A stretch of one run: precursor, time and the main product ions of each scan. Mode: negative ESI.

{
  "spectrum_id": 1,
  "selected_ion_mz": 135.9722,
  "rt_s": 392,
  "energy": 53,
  "peaks": {"72.0623": 356, "91.9880": 1000, "91.9938": 973, "135.9725": 734}
}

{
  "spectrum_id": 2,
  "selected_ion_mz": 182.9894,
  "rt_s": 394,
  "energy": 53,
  "peaks": {"68.9959": 1000, "112.9870": 217}
}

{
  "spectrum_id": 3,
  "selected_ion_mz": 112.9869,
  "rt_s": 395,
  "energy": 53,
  "peaks": {"68.9958": 1000, "91.9885": 44, "91.9947": 32, "112.9872": 32}
}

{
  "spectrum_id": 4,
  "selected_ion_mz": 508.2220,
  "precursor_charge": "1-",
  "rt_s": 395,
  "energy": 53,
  "peaks": {"79.9577": 1000, "80.9657": 93, "91.9922": 204, "93.9739": 83, "106.9822": 43, "160.9891": 30, "162.1830": 39, "192.0348": 64, "328.1606": 79, "330.1745": 85, "508.2230": 150}
}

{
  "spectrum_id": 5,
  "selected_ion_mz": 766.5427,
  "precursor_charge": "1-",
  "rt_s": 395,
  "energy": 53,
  "peaks": {"76.0123": 69, "78.9595": 1000, "87.9781": 74, "91.9876": 188, "91.9940": 343, "165.1674": 73, "174.2018": 78, "354.9768": 92}
}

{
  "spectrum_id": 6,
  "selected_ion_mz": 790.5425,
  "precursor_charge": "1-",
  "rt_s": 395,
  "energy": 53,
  "peaks": {"78.9594": 1000, "91.9889": 419, "91.9951": 142, "137.1725": 94, "283.2625": 145, "489.9033": 111, "780.3837": 126, "790.5427": 407}
}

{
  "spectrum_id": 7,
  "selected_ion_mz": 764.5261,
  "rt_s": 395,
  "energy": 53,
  "peaks": {"78.9594": 1000, "91.9925": 128, "140.0634": 113, "174.8389": 108, "268.7741": 122, "291.8376": 127, "293.7161": 134, "520.3440": 124, "568.8472": 117, "764.5319": 280}
}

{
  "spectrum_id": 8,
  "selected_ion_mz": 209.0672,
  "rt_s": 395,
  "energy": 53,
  "peaks": {"61.9467": 670, "91.9900": 1000, "98.9763": 692, "117.9263": 664}
}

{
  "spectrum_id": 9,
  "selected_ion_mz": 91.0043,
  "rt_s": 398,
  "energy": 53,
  "peaks": {"51.0852": 590, "56.9514": 687, "60.6251": 715, "74.3046": 750, "86.7075": 1000, "88.2510": 749}
}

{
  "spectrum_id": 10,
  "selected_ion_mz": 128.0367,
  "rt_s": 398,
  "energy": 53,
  "peaks": {"66.7421": 143, "76.5146": 135, "85.6725": 134, "91.9923": 1000, "94.3816": 135, "97.2216": 142, "115.4051": 201, "128.0371": 500}
}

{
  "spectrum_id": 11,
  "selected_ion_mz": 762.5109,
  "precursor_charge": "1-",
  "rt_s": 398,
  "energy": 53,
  "peaks": {"78.9595": 1000, "255.2330": 163, "329.2589": 106, "335.9324": 99, "723.2722": 118, "762.5197": 274}
}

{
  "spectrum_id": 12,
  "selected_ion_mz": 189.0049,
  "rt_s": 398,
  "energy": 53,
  "peaks": {"59.0138": 1000, "62.0143": 747, "69.9965": 623, "118.9347": 694}
}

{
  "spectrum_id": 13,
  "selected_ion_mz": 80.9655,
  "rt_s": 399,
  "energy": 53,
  "peaks": {"68.2645": 126, "70.5603": 130, "72.5659": 135, "80.9657": 1000}
}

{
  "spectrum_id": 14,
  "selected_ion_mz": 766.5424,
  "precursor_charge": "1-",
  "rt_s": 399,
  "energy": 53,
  "peaks": {"78.9595": 1000, "91.9887": 927, "91.9949": 292, "98.9513": 176, "222.9828": 179, "248.2979": 183, "343.6835": 201, "379.8992": 178, "475.0704": 210}
}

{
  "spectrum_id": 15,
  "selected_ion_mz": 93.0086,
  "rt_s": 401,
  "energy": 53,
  "peaks": {"55.3189": 865, "63.5835": 1000, "70.7216": 912}
}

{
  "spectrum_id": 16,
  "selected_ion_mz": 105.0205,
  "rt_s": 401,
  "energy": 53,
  "peaks": {"59.0138": 431, "72.9933": 645, "75.0091": 392, "76.0513": 268, "91.9910": 412, "100.8703": 240, "105.0205": 1000}
}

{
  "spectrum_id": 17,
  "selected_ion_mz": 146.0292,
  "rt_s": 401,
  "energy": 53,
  "peaks": {"50.3956": 778, "59.2033": 717, "71.5629": 640, "75.4213": 975, "91.9910": 1000, "100.2516": 888}
}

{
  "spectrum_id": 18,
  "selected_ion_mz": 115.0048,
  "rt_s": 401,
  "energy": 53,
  "peaks": {"56.0144": 146, "79.8733": 137, "85.9269": 136, "91.9927": 1000}
}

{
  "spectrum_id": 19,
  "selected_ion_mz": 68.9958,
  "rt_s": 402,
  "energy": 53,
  "peaks": {"51.0808": 931, "55.5415": 1000, "57.7907": 963}
}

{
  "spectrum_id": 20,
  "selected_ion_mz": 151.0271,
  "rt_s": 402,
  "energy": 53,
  "peaks": {"59.5274": 273, "61.8770": 323, "69.8031": 332, "84.4137": 298, "91.2964": 342, "91.9882": 953, "91.9946": 1000, "94.6132": 304, "151.0277": 688}
}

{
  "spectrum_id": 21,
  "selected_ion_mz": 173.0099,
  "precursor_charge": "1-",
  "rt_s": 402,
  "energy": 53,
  "peaks": {"50.5547": 575, "57.4401": 582, "62.4291": 624, "62.7661": 596, "69.9254": 659, "91.9906": 1000, "97.2699": 844}
}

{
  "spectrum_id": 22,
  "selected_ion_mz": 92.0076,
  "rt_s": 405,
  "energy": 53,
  "peaks": {"53.2903": 938, "88.1865": 1000}
}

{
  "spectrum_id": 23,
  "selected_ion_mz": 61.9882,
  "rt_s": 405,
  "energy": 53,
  "peaks": {"61.9883": 1000}
}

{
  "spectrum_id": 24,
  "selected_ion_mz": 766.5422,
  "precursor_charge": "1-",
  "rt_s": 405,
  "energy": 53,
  "peaks": {"55.9931": 85, "78.9594": 1000, "91.9914": 844, "173.7885": 101, "327.2722": 106, "349.0477": 111, "766.5439": 312}
}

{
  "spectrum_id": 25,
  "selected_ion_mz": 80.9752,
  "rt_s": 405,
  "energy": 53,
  "peaks": {"50.2064": 948, "51.0561": 798, "58.9377": 866, "71.8717": 1000}
}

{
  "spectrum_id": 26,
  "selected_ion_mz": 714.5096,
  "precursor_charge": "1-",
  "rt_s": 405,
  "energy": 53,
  "peaks": {"62.9644": 99, "65.0001": 81, "78.9595": 1000, "91.9874": 172, "91.9937": 433, "191.0262": 89, "220.1044": 96, "255.2329": 143, "279.2343": 269, "295.3093": 104, "714.5115": 439}
}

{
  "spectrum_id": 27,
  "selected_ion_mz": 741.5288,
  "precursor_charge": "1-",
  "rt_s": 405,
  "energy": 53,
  "peaks": {"55.9965": 132, "78.9595": 1000, "82.9341": 127, "91.9932": 754, "275.9121": 128, "481.7375": 134, "522.3165": 152, "741.5227": 304}
}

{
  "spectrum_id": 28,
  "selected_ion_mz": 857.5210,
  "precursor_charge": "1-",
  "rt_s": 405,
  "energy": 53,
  "peaks": {"78.9595": 1000, "81.8987": 63, "91.9913": 512, "96.9711": 58, "203.9605": 63, "286.8476": 63, "548.2467": 71, "857.5289": 148}
}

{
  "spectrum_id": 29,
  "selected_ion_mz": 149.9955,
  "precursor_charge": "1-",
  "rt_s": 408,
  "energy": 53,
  "peaks": {"65.8474": 163, "77.9111": 172, "91.9917": 1000, "149.9958": 538}
}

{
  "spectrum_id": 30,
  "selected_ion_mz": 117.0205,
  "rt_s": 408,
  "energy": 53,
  "peaks": {"69.9815": 66, "73.0297": 1000, "91.9902": 97, "99.0100": 97, "117.0214": 250}
}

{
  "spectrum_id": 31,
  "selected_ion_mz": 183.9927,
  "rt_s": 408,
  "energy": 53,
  "peaks": {"68.9958": 1000, "69.9993": 540, "91.9922": 865, "98.1077": 125, "113.9901": 206, "163.1701": 129}
}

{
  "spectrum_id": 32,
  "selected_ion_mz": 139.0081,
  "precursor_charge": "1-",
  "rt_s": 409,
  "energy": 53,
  "peaks": {"80.9657": 1000, "91.9895": 401, "91.9956": 165, "96.0958": 93}
}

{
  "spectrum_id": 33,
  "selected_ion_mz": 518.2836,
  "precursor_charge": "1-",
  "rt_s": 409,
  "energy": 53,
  "peaks": {"61.0280": 47, "79.9580": 150, "81.9536": 754, "81.9622": 96, "82.9618": 138, "83.9579": 118, "91.9904": 86, "100.8567": 50, "108.9778": 64, "121.1644": 56, "126.0052": 83, "154.8441": 49, "170.1822": 46, "518.2881": 1000}
}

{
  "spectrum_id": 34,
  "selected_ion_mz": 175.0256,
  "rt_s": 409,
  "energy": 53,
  "peaks": {"51.4499": 480, "58.4091": 531, "59.5772": 465, "66.2676": 501, "67.5085": 726, "87.0096": 913, "91.9914": 1000, "107.5152": 634, "152.0888": 578}
}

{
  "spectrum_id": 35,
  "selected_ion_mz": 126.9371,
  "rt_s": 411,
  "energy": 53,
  "peaks": {"82.9470": 688, "91.9920": 1000, "93.0767": 221, "98.9503": 228}
}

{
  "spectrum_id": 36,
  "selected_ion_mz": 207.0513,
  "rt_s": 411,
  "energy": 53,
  "peaks": {"51.3446": 204, "53.8514": 183, "57.5009": 224, "58.2025": 206, "59.6125": 222, "65.2394": 200, "67.1760": 223, "73.5276": 226, "74.3271": 231, "78.5061": 229, "91.9928": 1000, "101.7523": 262, "119.2835": 249, "136.9826": 246}
}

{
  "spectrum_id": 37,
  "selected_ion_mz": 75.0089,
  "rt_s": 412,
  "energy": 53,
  "peaks": {"51.6782": 238, "57.7603": 266, "58.3197": 230, "62.1164": 230, "70.2980": 241, "75.0091": 1000}
}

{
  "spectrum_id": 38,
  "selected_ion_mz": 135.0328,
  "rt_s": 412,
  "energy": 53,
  "peaks": {"68.9486": 222, "82.9148": 201, "85.0065": 226, "89.0252": 321, "91.9884": 1000, "91.9947": 727, "92.0262": 489, "135.0328": 345}
}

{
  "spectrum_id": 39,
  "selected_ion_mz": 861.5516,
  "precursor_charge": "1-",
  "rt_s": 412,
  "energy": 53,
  "peaks": {"78.9595": 1000, "91.9893": 28, "96.9706": 71, "279.2332": 46, "283.2649": 79, "323.0297": 27, "361.9605": 24, "488.2283": 25, "655.8300": 24, "861.5536": 144}
}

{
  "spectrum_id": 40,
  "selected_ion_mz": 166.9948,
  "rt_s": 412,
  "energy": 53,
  "peaks": {"64.7819": 174, "68.9960": 532, "73.7121": 184, "73.8265": 188, "74.4810": 177, "78.4022": 171, "84.2362": 186, "90.0832": 216, "91.9916": 1000, "93.8136": 195}
}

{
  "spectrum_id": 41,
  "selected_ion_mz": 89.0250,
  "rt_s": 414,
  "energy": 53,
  "peaks": {"61.3176": 23, "64.3130": 21, "69.7657": 26, "71.0139": 41, "87.0095": 33, "89.0252": 1000}
}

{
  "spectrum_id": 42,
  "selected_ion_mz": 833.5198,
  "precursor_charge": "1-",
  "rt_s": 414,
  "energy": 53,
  "peaks": {"78.9595": 1000, "91.9909": 79, "96.9704": 65, "152.9972": 30, "241.0128": 29, "255.2331": 80, "279.2339": 52, "833.5215": 161}
}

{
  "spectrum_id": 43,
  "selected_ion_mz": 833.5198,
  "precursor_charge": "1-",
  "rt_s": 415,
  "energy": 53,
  "peaks": {"78.9594": 1000, "91.9915": 184, "96.9711": 59, "152.9978": 36, "241.0137": 39, "255.2334": 45, "256.2374": 46, "279.2345": 33, "430.4377": 24, "523.9547": 22, "553.3501": 25}
}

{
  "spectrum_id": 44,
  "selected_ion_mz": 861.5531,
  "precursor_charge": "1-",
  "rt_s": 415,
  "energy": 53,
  "peaks": {"78.9594": 1000, "96.9706": 77, "223.2512": 22, "279.2324": 30, "283.2643": 75, "284.2677": 33, "669.3552": 24}
}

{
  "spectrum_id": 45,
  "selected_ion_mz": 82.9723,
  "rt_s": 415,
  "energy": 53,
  "peaks": {"57.6068": 1000}
}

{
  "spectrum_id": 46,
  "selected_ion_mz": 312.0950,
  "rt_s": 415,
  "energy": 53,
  "peaks": {"51.5680": 106, "52.9868": 110, "55.3877": 126, "56.4598": 110, "61.5569": 106, "63.8622": 122, "69.0440": 153, "79.7523": 146, "80.2606": 127, "80.4998": 128, "84.5758": 108, "86.7687": 144, "91.9920": 1000, "98.2434": 124, "158.3181": 136, "231.5522": 147}
}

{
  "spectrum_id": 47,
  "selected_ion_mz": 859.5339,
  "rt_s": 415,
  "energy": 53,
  "peaks": {"68.0224": 61, "74.1014": 49, "78.9594": 1000, "81.9366": 48, "84.1131": 52, "91.9911": 446, "96.9707": 89, "107.1384": 70, "146.8694": 61, "203.2103": 65, "413.3243": 70, "449.0113": 62, "709.7029": 75, "725.6914": 62, "859.5375": 197}
}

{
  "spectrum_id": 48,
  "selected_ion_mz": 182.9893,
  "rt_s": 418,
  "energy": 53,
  "peaks": {"68.9958": 1000, "112.9871": 222}
}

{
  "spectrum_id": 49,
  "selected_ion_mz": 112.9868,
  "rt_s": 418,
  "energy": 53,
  "peaks": {"68.9958": 1000, "91.9875": 43, "91.9939": 96, "112.9870": 44}
}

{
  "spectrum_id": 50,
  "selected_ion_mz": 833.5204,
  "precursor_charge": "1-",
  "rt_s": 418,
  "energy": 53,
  "peaks": {"72.9121": 35, "78.9594": 1000, "91.9886": 118, "91.9948": 81, "96.9705": 55, "152.8962": 38, "255.2327": 59, "392.7191": 37, "466.0703": 48, "777.3434": 59, "780.3840": 53}
}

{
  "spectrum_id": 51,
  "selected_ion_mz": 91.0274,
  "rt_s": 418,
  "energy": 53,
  "peaks": {"57.3402": 836, "80.4850": 1000}
}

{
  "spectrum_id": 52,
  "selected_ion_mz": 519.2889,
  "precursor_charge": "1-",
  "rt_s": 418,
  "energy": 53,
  "peaks": {"66.8922": 104, "79.9577": 197, "81.9537": 633, "82.9616": 118, "83.9579": 270, "91.9904": 171, "96.1161": 100, "460.8091": 109, "519.2907": 1000}
}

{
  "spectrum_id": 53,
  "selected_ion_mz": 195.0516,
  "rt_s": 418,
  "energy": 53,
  "peaks": {"55.9423": 632, "60.9805": 706, "76.9662": 763, "91.9920": 1000, "165.9417": 952}
}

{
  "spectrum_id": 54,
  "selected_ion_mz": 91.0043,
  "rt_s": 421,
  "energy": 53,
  "peaks": {"50.1315": 852, "55.1242": 849, "55.9434": 1000}
}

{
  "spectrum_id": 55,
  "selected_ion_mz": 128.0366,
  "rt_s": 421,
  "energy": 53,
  "peaks": {"67.6453": 127, "67.9136": 142, "87.3094": 153, "91.9927": 1000, "101.2715": 151, "128.0366": 583}
}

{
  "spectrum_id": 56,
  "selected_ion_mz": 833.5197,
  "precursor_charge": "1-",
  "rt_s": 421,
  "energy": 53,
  "peaks": {"68.0041": 32, "78.9594": 1000, "91.9938": 109, "96.9706": 57, "123.9169": 41, "167.1423": 36, "228.0284": 42, "255.2327": 78, "256.2365": 46, "355.4334": 39, "375.2032": 39, "386.9498": 42, "518.9915": 50, "780.3625": 61}
}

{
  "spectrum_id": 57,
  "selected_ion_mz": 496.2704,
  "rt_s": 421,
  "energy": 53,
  "peaks": {"59.3336": 846, "65.3774": 816, "69.3110": 776, "72.7054": 845, "91.9931": 782, "104.0558": 865, "140.7406": 1000}
}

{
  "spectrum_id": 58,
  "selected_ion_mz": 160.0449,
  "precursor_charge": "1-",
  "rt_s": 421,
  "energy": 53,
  "peaks": {"57.8822": 338, "58.7365": 299, "66.5463": 331, "67.3072": 309, "85.4120": 307, "91.1585": 318, "91.9890": 1000, "92.6970": 423, "94.5298": 390, "94.7297": 335, "98.1789": 314, "133.0731": 396, "153.4878": 376}
}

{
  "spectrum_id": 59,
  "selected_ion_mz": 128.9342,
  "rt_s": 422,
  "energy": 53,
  "peaks": {"84.0084": 302, "84.9440": 732, "91.9885": 1000, "91.9946": 706}
}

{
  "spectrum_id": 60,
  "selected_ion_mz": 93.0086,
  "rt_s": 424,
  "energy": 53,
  "peaks": {"55.6115": 1000, "57.9291": 907}
}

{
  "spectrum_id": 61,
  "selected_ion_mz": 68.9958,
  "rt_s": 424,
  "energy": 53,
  "peaks": {"60.0591": 1000, "63.0040": 971}
}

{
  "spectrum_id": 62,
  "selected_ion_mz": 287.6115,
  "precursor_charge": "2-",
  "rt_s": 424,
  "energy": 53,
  "peaks": {"51.7462": 44, "56.9583": 49, "61.5870": 53, "72.1017": 60, "79.9578": 836, "80.9656": 82, "84.8197": 60, "90.2089": 57, "91.9881": 154, "91.9942": 221, "96.9611": 1000, "106.9815": 66, "133.2802": 73, "156.5730": 59, "232.6642": 66, "287.6121": 159, "447.2664": 64, "478.2652": 142}
}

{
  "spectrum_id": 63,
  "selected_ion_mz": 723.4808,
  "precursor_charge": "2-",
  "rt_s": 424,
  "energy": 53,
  "peaks": {"102.6802": 52, "152.9974": 117, "165.2760": 49, "170.4895": 56, "188.1655": 55, "271.0979": 53, "279.2329": 1000, "315.0286": 52, "356.5344": 58, "723.4840": 918, "939.6363": 83}
}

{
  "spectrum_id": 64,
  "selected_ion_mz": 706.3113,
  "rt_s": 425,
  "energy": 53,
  "peaks": {"79.9578": 1000, "80.9655": 167, "91.9896": 45, "106.9823": 97, "122.8866": 36, "124.0092": 54, "160.9158": 29, "497.4654": 41, "514.2853": 677}
}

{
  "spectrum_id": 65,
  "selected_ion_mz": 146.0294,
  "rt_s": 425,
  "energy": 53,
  "peaks": {"64.3023": 702, "65.6563": 696, "67.5869": 688, "67.8289": 672, "70.2507": 748, "78.9302": 1000, "102.1794": 727, "137.3799": 837}
}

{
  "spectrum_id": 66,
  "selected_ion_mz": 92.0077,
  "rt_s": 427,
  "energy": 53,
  "peaks": {"57.6415": 924, "79.6619": 1000}
}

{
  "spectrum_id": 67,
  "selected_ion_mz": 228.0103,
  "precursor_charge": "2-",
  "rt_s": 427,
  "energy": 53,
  "peaks": {"79.9577": 1000, "91.9893": 22, "106.0436": 69, "119.0515": 152, "121.0308": 127, "130.0436": 71, "131.0515": 86, "143.0515": 100, "145.0671": 89, "147.0461": 24, "148.0543": 21, "185.9995": 34, "188.0326": 58, "189.0567": 101, "199.0079": 35, "228.0106": 128, "269.0123": 89, "376.0629": 26}
}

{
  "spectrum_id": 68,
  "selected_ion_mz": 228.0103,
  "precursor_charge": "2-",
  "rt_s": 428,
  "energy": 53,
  "peaks": {"68.9959": 411, "79.9578": 1000, "106.0438": 55, "112.9870": 173, "119.0517": 145, "120.0553": 25, "121.0310": 110, "130.0440": 67, "131.0521": 58, "143.0514": 95, "145.0674": 73, "147.0467": 28, "182.9894": 41, "188.0323": 48, "189.0571": 78, "199.0085": 32, "228.0105": 67, "269.0123": 61}
}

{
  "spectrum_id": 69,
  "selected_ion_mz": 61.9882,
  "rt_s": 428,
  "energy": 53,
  "peaks": {"61.9884": 1000}
}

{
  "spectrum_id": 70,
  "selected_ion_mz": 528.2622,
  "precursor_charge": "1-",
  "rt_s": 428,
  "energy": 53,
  "peaks": {"79.9578": 1000, "80.9657": 106, "91.9923": 44, "106.9823": 64, "124.0088": 76, "528.2637": 751}
}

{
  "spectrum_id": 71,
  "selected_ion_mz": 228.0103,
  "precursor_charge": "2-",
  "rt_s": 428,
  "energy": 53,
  "peaks": {"68.9959": 1000, "79.9578": 42, "112.9871": 367, "182.9896": 112}
}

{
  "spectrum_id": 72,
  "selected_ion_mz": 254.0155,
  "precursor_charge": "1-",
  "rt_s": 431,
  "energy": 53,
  "peaks": {"61.9884": 1000}
}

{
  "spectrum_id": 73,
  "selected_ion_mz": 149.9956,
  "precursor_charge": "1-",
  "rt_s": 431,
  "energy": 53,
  "peaks": {"65.0397": 590, "90.9161": 603, "91.9930": 1000, "106.0059": 624, "149.9957": 987}
}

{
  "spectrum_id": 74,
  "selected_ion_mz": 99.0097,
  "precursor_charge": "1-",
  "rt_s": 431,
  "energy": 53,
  "peaks": {"52.7478": 293, "54.9765": 301, "68.8053": 311, "71.0141": 1000, "73.0376": 373, "81.6032": 372, "83.6755": 341, "91.2130": 376}
}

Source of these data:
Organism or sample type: Mus musculus
MS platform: Thermo Q Exactive Orbitrap
Sample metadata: time: 4 h after injection; material: duodenum intestinal content; treatment: intracerebroventricular leptin; dose: 3 µg per mouse; treatment group: Leptin; chromatography: HILIC; Merck SeQuant ZIC-HILIC (150 x 2.1 mm, 5 µm)
Dataset: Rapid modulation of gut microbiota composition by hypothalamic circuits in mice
